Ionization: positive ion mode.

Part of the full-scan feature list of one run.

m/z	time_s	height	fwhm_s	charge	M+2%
594.588	953	1.1e2	33	-	-
538.526	953	1.1e2	77	-	-
406.331	954	1.2e2	6	-	-
650.650	954	8.3e1	8	-	-
620.604	954	1.0e2	19	-	-
608.602	955	1.2e2	52	-	-
590.559	955	1.2e2	43	-	-
624.628	955	9.1e1	5	-	-
406.327	956	1.1e2	33	-	-
554.552	956	1.0e2	8	-	-
566.554	957	1.3e2	14	1	-
604.573	957	1.1e2	39	1	-
576.541	957	1.1e2	24	-	-
592.572	958	1.4e2	30	-	-
540.539	958	8.5e1	13	-	-
596.599	958	9.4e1	5	-	-
284.292	959	9.8e1	4	-	-
638.645	959	8.3e1	14	-	-
574.524	959	8.0e1	8	-	-
582.591	959	8.8e1	8	-	-
602.557	960	8.3e1	16	-	-
566.560	960	1.2e2	5	-	-
568.577	960	1.1e2	7	-	-
646.622	960	8.6e1	11	1	-
636.631	961	8.9e1	10	1	-
552.542	961	1.3e2	33	-	-
648.634	961	8.9e1	14	-	-
310.307	963	3.4e2	4	-	-
564.541	963	1.2e2	27	-	-
568.571	963	1.1e2	27	-	-
638.641	963	9.0e1	3	-	-
622.617	963	1.0e2	43	-	-
540.548	963	8.3e1	5	-	-
226.950	963	8.3e1	11	-	-
646.622	963	7.8e1	4	-	-
610.615	965	7.8e1	5	-	-
554.557	965	1.1e2	22	-	-
606.593	966	1.2e2	5	-	-
524.514	966	8.8e1	7	1	-
616.576	966	9.6e1	20	-	-
650.652	966	8.8e1	10	-	-
632.602	967	9.5e1	34	-	-
610.608	967	8.8e1	3	-	-
596.600	968	8.6e1	9	-	-
566.558	969	1.3e2	31	-	-
578.556	969	1.3e2	44	-	-
592.577	969	1.3e2	4	-	-
620.605	970	1.1e2	12	-	-
582.590	970	9.8e1	8	-	-
606.587	971	1.2e2	16	-	-
636.630	971	9.0e1	9	-	-
144.981	971	7.7e1	16	-	-
646.613	971	7.8e1	5	-	-
594.589	972	1.2e2	13	-	-
608.606	972	1.1e2	7	-	-
594.587	973	1.3e2	24	-	-
550.521	973	8.6e1	3	-	-
524.517	974	8.0e1	4	1	-
606.592	975	1.2e2	14	-	-
618.589	976	1.1e2	53	-	-
550.527	976	1.0e2	21	1	-
638.633	976	7.7e1	6	-	-
634.619	977	1.0e2	25	-	-
157.082	977	7.8e1	75	-	-
648.638	977	9.4e1	8	-	-
632.605	978	9.2e1	10	-	-
646.623	978	8.2e1	11	1	-
610.620	978	8.1e1	6	-	-
660.631	978	7.7e1	21	-	-
662.642	978	7.7e1	10	-	-
582.585	978	1.0e2	12	-	-
608.598	979	1.0e2	3	-	-
596.605	979	7.8e1	10	-	-
622.621	980	1.0e2	7	-	-
580.574	981	1.3e2	75	-	-
644.602	981	7.7e1	28	-	-
608.606	981	1.1e2	3	-	-
630.581	983	7.9e1	15	-	-
592.571	984	1.3e2	5	-	-
582.588	984	9.5e1	9	-	-
576.539	984	9.3e1	22	-	-
101.069	985	1.3e2	106	-	-
634.614	985	9.6e1	7	-	-
568.568	985	9.1e1	6	1	-
604.574	985	1.1e2	18	1	-
524.512	985	7.9e1	14	-	-
590.551	986	1.0e2	5	1	-
636.639	986	8.4e1	6	-	-
622.612	988	9.9e1	3	1	-
650.643	988	9.1e1	24	-	-
606.585	989	1.2e2	9	-	-
397.319	991	8.1e1	5	-	-
636.632	991	8.9e1	26	1	-
568.576	992	9.3e1	6	-	-
226.950	994	1.4e2	22	-	-
632.596	994	8.5e1	9	-	-
550.529	994	8.0e1	8	-	-
594.594	994	1.0e2	5	-	-
620.598	995	1.0e2	5	-	-
660.630	995	8.2e1	5	-	-
564.539	996	1.1e2	3	-	-
568.568	996	9.9e1	12	-	-
606.583	998	1.1e2	6	-	-
564.544	999	8.8e1	4	-	-
552.542	1000	9.4e1	16	-	-
604.567	1001	8.7e1	8	-	-
413.257	1001	1.5e3	4	1	-
391.279	1001	3.4e2	3	1	-
803.536	1001	2.6e2	3	-	-
149.020	1001	1.1e2	3	-	-
415.275	1001	1.0e2	4	-	-
638.638	1002	8.5e1	14	-	-
660.624	1002	8.0e1	7	-	-
393.293	1003	5.0e2	4	1	-
566.553	1003	1.0e2	6	1	-
624.627	1003	8.2e1	17	-	-
430.914	1003	7.9e1	30	-	-
576.535	1004	9.0e1	8	-	-
608.603	1006	1.1e2	11	-	-
590.554	1007	1.1e2	18	-	-
632.605	1008	9.4e1	20	-	-
660.636	1008	7.8e1	20	-	-
620.603	1008	1.1e2	36	-	-
648.631	1008	1.1e2	31	-	-
636.628	1009	1.1e2	11	-	-
616.566	1009	8.5e1	9	-	-
596.601	1010	8.8e1	5	-	-
594.588	1011	1.2e2	17	-	-
650.646	1011	7.9e1	3	-	-
590.546	1012	8.3e1	5	-	-
646.612	1012	8.9e1	22	-	-
621.602	1013	8.2e1	23	-	-
660.623	1014	7.9e1	5	-	-
393.293	1014	3.2e2	4	-	-
536.161	1015	1.1e2	5	1	36
594.581	1015	1.1e2	6	-	-
578.558	1015	1.1e2	10	-	-
632.599	1015	1.0e2	5	-	-
576.533	1015	8.7e1	6	-	-
550.520	1016	7.9e1	7	-	-
636.624	1017	9.8e1	9	-	-
648.627	1017	8.8e1	3	-	-
606.587	1019	1.1e2	19	1	-
675.665	1021	3.9e2	3	1	-
250.173	1021	5.1e2	4	-	-
340.351	1021	3.9e2	3	-	-
321.311	1021	2.9e2	4	1	-
338.872	1021	2.4e2	3	-	-
228.193	1021	1.3e2	4	-	-
406.324	1021	1.1e2	5	1	-
340.026	1021	1.1e2	2	-	-
338.778	1021	9.6e1	3	-	-
312.324	1022	1.3e2	3	-	-
266.169	1022	1.1e2	3	-	-
610.610	1023	1.0e2	14	-	-
578.557	1023	1.2e2	3	-	-
413.266	1024	1.0e2	14	-	-
642.582	1024	7.6e1	7	-	-
648.638	1024	1.1e2	7	-	-
674.648	1024	9.7e1	3	-	-
602.557	1024	8.7e1	10	-	-
607.585	1024	8.4e1	5	-	-
632.597	1025	1.2e2	7	-	-
592.570	1025	1.3e2	38	-	-
618.588	1025	1.2e2	12	-	-
662.645	1025	1.1e2	40	-	-
560.509	1025	7.9e1	10	-	-
634.616	1026	1.3e2	36	-	-
552.541	1026	1.1e2	26	-	-
524.510	1026	8.6e1	28	-	-
591.547	1026	7.8e1	4	-	-
621.594	1026	9.4e1	13	-	-
524.503	1026	8.3e1	5	-	-
651.643	1026	7.7e1	11	-	-
616.573	1027	1.0e2	21	-	-
593.573	1027	9.1e1	27	-	-
603.553	1027	8.8e1	5	-	-
144.981	1027	8.1e1	30	-	-
548.506	1027	8.0e1	19	-	-
265.961	1027	7.8e1	18	-	-
624.632	1027	1.0e2	10	-	-
702.679	1027	7.9e1	14	-	-
620.604	1028	1.5e2	5	-	-
630.584	1028	1.1e2	54	1	-
660.628	1028	1.1e2	6	1	-
658.610	1028	1.0e2	13	-	-
666.668	1028	8.1e1	11	-	-
566.554	1028	1.3e2	15	3	-
604.570	1028	1.3e2	36	-	-
562.524	1028	1.1e2	44	-	-
536.509	1028	9.4e1	20	-	-
649.629	1028	9.3e1	21	-	-
362.925	1028	8.1e1	8	-	-
659.610	1028	7.8e1	13	-	-
608.600	1029	1.6e2	59	-	-
622.616	1029	1.4e2	43	-	-
636.629	1029	1.4e2	22	-	-
582.583	1029	1.2e2	27	-	-
609.595	1029	1.0e2	19	-	-
540.531	1029	9.6e1	5	-	-
581.561	1029	8.2e1	5	-	-
580.570	1029	1.5e2	42	-	-
634.608	1029	1.3e2	4	-	-
610.614	1029	1.3e2	30	-	-
576.543	1029	1.1e2	35	-	-
619.583	1029	9.0e1	15	-	-
704.684	1029	8.3e1	9	-	-
590.553	1030	1.2e2	28	-	-
644.599	1030	1.0e2	43	-	-
692.684	1030	7.6e1	8	-	-
596.599	1031	1.3e2	22	1	-
265.961	1031	9.5e1	10	-	-
678.678	1031	9.3e1	4	-	-
605.568	1031	8.8e1	14	-	-
674.652	1031	1.0e2	6	-	-
602.553	1031	9.9e1	7	-	-
554.552	1031	9.8e1	17	-	-
614.550	1031	8.5e1	7	-	-
690.676	1031	7.9e1	15	-	-
594.586	1032	1.5e2	27	-	-
650.646	1032	1.1e2	16	-	-
635.612	1032	9.0e1	9	-	-
579.559	1032	8.3e1	11	-	-
226.950	1034	2.1e2	43	-	-
568.565	1034	1.1e2	6	-	-
652.658	1034	9.5e1	19	-	-
421.327	1034	2.3e2	15	1	-
624.619	1034	1.0e2	6	-	-
678.666	1034	8.8e1	5	-	-
538.525	1035	1.1e2	67	-	-
638.636	1035	1.1e2	10	-	-
674.639	1035	1.0e2	24	1	-
565.542	1035	7.9e1	23	-	-
696.514	1035	8.3e1	6	-	-
685.427	1036	1.3e3	7	1	-
742.489	1036	5.8e2	7	1	16
750.515	1036	2.2e2	6	1	-
710.522	1036	8.6e1	3	-	-
736.535	1036	8.0e1	7	-	-
694.488	1036	5.8e2	6	1	-
708.504	1036	5.5e2	7	1	-
763.509	1036	5.0e2	6	-	-
764.521	1036	4.1e2	7	1	11
663.448	1036	3.8e2	6	1	-
688.657	1036	8.8e1	22	-	-
680.465	1037	8.9e1	5	-	-
614.546	1038	8.1e1	4	-	-
636.633	1038	1.3e2	7	1	-
568.568	1038	1.0e2	10	-	-
540.539	1038	9.2e1	36	-	-
548.504	1039	8.8e1	11	-	-
566.880	1039	7.8e1	13	-	-
635.617	1040	9.5e1	18	-	-
362.928	1040	8.0e1	5	-	-
648.631	1040	1.3e2	49	-	-
678.679	1040	9.0e1	7	-	-
574.523	1040	8.7e1	30	-	-
702.676	1040	8.2e1	3	-	-
592.573	1041	1.5e2	42	-	-
660.628	1041	1.1e2	29	-	-
536.499	1041	8.5e1	4	-	-
676.662	1041	9.6e1	18	-	-
662.638	1042	1.1e2	5	-	-
658.613	1042	9.3e1	10	-	-
674.651	1042	9.2e1	7	-	-
524.505	1042	8.0e1	8	-	-
637.618	1042	9.1e1	5	-	-
603.561	1042	8.3e1	3	-	-
618.585	1043	1.4e2	24	-	-
664.658	1043	1.1e2	19	-	-
581.567	1043	8.7e1	8	-	-
642.583	1043	7.9e1	7	-	-
634.616	1044	1.5e2	30	-	-
602.558	1044	1.0e2	16	-	-
666.684	1044	8.0e1	8	-	-
566.559	1044	1.3e2	13	-	-
666.670	1044	8.2e1	4	-	-
534.492	1044	7.8e1	15	-	-
604.571	1045	1.3e2	12	-	-
632.596	1045	1.2e2	6	-	-
595.584	1045	9.3e1	24	-	-
621.592	1045	9.2e1	5	-	-
678.662	1045	9.1e1	4	-	-
564.539	1045	1.3e2	27	-	-
674.652	1045	9.8e1	7	1	-
616.571	1045	8.6e1	6	-	-
591.557	1045	8.4e1	18	-	-
606.586	1046	1.6e2	45	-	-
620.602	1046	1.6e2	21	1	-
605.571	1047	9.5e1	25	-	-
650.643	1047	1.2e2	21	-	-
607.580	1047	9.7e1	3	-	-
638.645	1047	9.5e1	2	-	-
594.585	1048	1.6e2	21	-	-
646.615	1048	1.3e2	52	-	-
596.602	1048	1.3e2	10	-	-
618.590	1048	1.2e2	15	-	-
636.628	1048	1.4e2	25	-	-
554.554	1048	1.0e2	24	-	-
676.663	1048	1.0e2	19	-	-
666.663	1048	9.2e1	7	-	-
656.603	1048	8.1e1	40	-	-
662.638	1049	1.1e2	9	-	-
574.524	1049	8.4e1	13	-	-
265.960	1049	8.2e1	13	-	-
578.556	1049	1.4e2	42	1	-
550.525	1049	1.2e2	39	-	-
576.538	1049	1.1e2	30	-	-
638.636	1049	9.3e1	4	-	-
588.544	1049	8.5e1	4	-	-
645.593	1049	8.2e1	14	-	-
632.601	1050	1.3e2	24	-	-
607.588	1050	9.5e1	6	-	-
590.555	1050	1.1e2	10	-	-
593.559	1050	8.4e1	5	-	-
597.592	1050	7.8e1	5	-	-
692.693	1051	8.1e1	8	-	-
624.625	1051	1.3e2	21	1	-
582.587	1051	1.2e2	36	-	-
616.576	1051	9.6e1	3	-	-
688.654	1051	8.8e1	12	-	-
623.614	1051	8.1e1	8	-	-
536.503	1051	8.1e1	4	-	-
620.599	1052	1.4e2	19	1	-
610.605	1052	1.1e2	4	-	-
638.644	1052	1.0e2	7	-	-
603.547	1052	8.0e1	3	-	-
548.503	1052	7.7e1	5	-	-
658.616	1052	9.8e1	5	-	-
524.508	1052	8.3e1	21	-	-
588.535	1052	8.0e1	7	-	-
661.626	1052	7.9e1	12	-	-
552.541	1053	1.2e2	36	-	-
568.572	1053	1.1e2	16	-	-
676.650	1053	9.4e1	9	-	-
619.587	1053	8.4e1	3	-	-
617.564	1053	7.7e1	9	-	-
622.616	1053	1.4e2	29	-	-
604.565	1053	1.1e2	17	-	-
647.612	1053	8.7e1	38	-	-
642.590	1053	7.6e1	9	-	-
674.642	1054	9.5e1	21	-	-
536.512	1054	7.6e1	12	-	-
652.662	1054	8.4e1	9	-	-
651.647	1054	8.1e1	8	-	-
171.184	1056	1.6e2	3	-	-
619.579	1057	7.6e1	4	-	-
566.883	1058	1.6e2	9	-	-
362.924	1058	1.4e2	13	-	-
634.868	1058	1.4e2	5	-	-
702.855	1058	1.4e2	11	-	-
226.949	1059	3.2e2	22	-	-
770.839	1059	1.4e2	11	-	-
838.827	1059	1.3e2	8	-	-
498.894	1059	1.2e2	14	-	-
467.100	1059	1.0e2	3	-	-
265.959	1059	8.8e1	13	-	-
906.811	1059	9.8e1	5	-	-
974.797	1059	8.4e1	6	-	-
635.609	1059	7.7e1	4	-	-
430.909	1060	2.4e2	13	-	-
158.963	1060	1.5e2	47	-	-
596.596	1061	1.0e2	11	-	-
624.624	1061	1.0e2	3	-	-
593.570	1061	7.8e1	6	-	-
674.638	1061	9.8e1	9	-	-
590.554	1062	1.1e2	9	-	-
680.680	1062	7.8e1	8	-	-
650.633	1062	1.0e2	6	-	-
579.549	1062	9.3e1	7	-	-
619.581	1062	8.7e1	8	-	-
607.578	1062	8.2e1	7	-	-
662.646	1063	1.2e2	16	-	-
564.545	1063	1.1e2	10	-	-
690.671	1063	8.7e1	11	-	-
666.669	1063	8.5e1	4	-	-
595.584	1063	7.9e1	9	-	-
664.658	1064	1.0e2	18	-	-
676.652	1064	1.0e2	7	-	-
678.667	1064	9.8e1	10	-	-
593.564	1064	8.6e1	9	-	-
633.599	1064	8.3e1	19	-	-
618.582	1064	1.2e2	15	-	-
580.566	1065	1.3e2	7	-	-
610.616	1065	1.2e2	7	-	-
550.518	1065	1.1e2	4	-	-
638.639	1065	1.0e2	13	-	-
602.552	1065	9.8e1	15	-	-
647.613	1065	8.9e1	10	-	-
649.630	1065	8.6e1	19	-	-
688.651	1065	8.0e1	8	-	-
616.567	1065	1.1e2	15	-	-
644.601	1065	9.3e1	9	-	-
672.628	1065	8.6e1	48	-	-
588.542	1065	7.7e1	3	-	-
608.594	1066	1.4e2	4	-	-
634.612	1066	1.3e2	10	-	-
620.606	1066	1.2e2	4	-	-
566.555	1066	1.2e2	15	-	-
616.576	1066	9.5e1	5	-	-
